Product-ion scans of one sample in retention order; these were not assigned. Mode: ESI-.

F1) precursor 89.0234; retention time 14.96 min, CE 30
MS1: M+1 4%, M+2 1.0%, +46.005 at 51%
59.1512 (3)
67.5639 (4)
89.0233 (100)

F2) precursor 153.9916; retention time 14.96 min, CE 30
66.0086 (10)
68.9944 (6)
85.0032 (76)
87.9995 (88)
96.9591 (9)
102.0303 (7)
103.9943 (7)
108.1363 (4)
127.0255 (100)
153.9917 (95)

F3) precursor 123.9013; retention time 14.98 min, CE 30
65.9973 (4)
78.0967 (2)
79.8754 (2)
79.9562 (5)
94.9798 (12)
96.0194 (16)
96.9591 (10)
106.9799 (2)
123.9013 (100)

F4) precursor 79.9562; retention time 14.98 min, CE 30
79.9562 (100)

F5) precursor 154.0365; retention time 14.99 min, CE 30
65.9819 (4)
66.0085 (6)
85.0033 (67)
87.9994 (100)
96.9592 (7)
103.9947 (6)
127.0255 (96)
149.9256 (4)

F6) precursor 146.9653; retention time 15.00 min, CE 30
57.9744 (12)
61.9871 (100)

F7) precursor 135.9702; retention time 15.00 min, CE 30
65.0134 (5)
66.0086 (6)
80.9640 (3)
87.9993 (2)
93.0196 (4)
109.0512 (3)
109.9412 (100)
135.9703 (16)

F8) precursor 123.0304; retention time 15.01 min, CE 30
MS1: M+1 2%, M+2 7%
51.9728 (4)
65.9971 (8)
79.9562 (7)
96.0193 (100)

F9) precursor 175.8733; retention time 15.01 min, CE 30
79.9563 (5)
95.9158 (100)

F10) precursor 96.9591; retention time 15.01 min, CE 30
76.1062 (1)
79.9563 (5)
92.6253 (3)
92.6316 (1)
96.9591 (100)

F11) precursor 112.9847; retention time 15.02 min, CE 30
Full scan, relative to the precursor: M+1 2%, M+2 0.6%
68.9945 (100)
95.9513 (2)
112.9847 (4)

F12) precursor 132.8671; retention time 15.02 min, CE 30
60.9433 (2)
65.0135 (2)
67.0723 (2)
68.9946 (58)
71.0126 (2)
77.0133 (3)
90.0087 (3)
106.0036 (5)
112.9849 (17)
115.0029 (3)
115.9198 (48)
132.8672 (100)

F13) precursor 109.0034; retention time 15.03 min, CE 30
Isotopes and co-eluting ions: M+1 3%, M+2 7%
53.9528 (16)
66.0086 (30)
81.9923 (100)
87.0414 (20)
99.9247 (41)
109.0036 (34)

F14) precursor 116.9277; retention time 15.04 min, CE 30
66.0086 (12)
90.0086 (3)
99.9248 (27)
100.9250 (3)
116.9277 (100)

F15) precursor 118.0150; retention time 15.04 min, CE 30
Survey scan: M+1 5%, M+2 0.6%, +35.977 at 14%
66.0086 (100)
100.9250 (8)
118.0151 (68)

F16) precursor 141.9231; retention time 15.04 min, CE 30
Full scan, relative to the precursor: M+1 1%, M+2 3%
99.9248 (100)
100.9250 (6)
109.9331 (11)
141.9232 (7)

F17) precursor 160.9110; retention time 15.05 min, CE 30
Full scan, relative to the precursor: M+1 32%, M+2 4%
61.9870 (3)
66.0086 (24)
90.0086 (9)
93.0195 (2)
115.9198 (65)
116.9198 (14)
116.9275 (10)
117.9180 (13)
118.0151 (35)
123.9011 (9)
125.8990 (20)
134.0363 (2)
134.0464 (7)
160.9110 (100)

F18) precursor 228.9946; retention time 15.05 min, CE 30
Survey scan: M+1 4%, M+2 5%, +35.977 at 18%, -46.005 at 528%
59.9875 (8)
68.9946 (21)
85.9524 (10)
112.9847 (100)
164.9403 (13)
164.9944 (19)

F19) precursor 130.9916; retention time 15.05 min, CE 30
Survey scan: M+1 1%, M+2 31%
61.9871 (100)
85.0648 (2)
115.9201 (4)

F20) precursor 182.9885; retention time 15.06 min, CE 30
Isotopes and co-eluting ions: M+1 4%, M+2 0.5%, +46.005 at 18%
68.9946 (60)
112.9847 (100)

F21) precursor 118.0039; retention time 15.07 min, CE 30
66.0086 (100)
100.9250 (9)
118.0040 (15)

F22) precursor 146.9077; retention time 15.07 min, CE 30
57.9745 (10)
61.9871 (100)
146.9078 (7)

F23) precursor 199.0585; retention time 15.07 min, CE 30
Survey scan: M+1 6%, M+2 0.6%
61.9871 (100)
118.0030 (2)
164.9773 (4)

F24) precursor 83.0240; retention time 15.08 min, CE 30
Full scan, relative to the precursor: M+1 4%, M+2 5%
54.9375 (1)
54.9944 (2)
66.9580 (5)
83.0240 (100)

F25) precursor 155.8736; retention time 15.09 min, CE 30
57.9745 (100)
66.0085 (7)
77.0055 (21)
80.9643 (26)
85.0033 (30)
93.0004 (7)
96.9592 (4)
108.9897 (11)
113.9253 (17)
155.8739 (98)

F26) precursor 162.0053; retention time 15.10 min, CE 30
61.9872 (15)
66.0086 (51)
115.9199 (100)
116.9200 (8)
118.0152 (82)
118.9919 (7)
125.8989 (6)
127.8969 (3)

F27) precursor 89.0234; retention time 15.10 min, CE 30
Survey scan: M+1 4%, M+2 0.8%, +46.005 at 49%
55.5849 (3)
55.6659 (4)
66.3796 (4)
69.3188 (4)
89.0233 (100)

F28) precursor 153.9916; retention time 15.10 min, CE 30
66.0084 (16)
75.0073 (4)
84.0195 (3)
85.0033 (62)
87.9994 (96)
90.8861 (3)
96.9593 (13)
127.0255 (100)
153.9919 (79)

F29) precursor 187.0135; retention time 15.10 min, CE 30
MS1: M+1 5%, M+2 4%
62.9306 (48)
66.0086 (66)
144.0076 (55)
164.9851 (100)

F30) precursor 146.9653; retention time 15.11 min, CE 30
57.9745 (9)
61.9872 (100)

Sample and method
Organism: Homo sapiens
Instrument: Thermo Q Exactive Orbitrap
Preparation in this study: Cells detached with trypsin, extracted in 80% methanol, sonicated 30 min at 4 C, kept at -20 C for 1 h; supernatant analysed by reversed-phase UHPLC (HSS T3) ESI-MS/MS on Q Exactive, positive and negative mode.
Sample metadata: method: negative mode, reversed phase; strain: 5637 bladder cancer cell line; material: cultured cells; time: 24 h; chromatography: Reversed phase; Acquity UPLC HSS T3 (150 x 2.1mm,1.8um)
Study: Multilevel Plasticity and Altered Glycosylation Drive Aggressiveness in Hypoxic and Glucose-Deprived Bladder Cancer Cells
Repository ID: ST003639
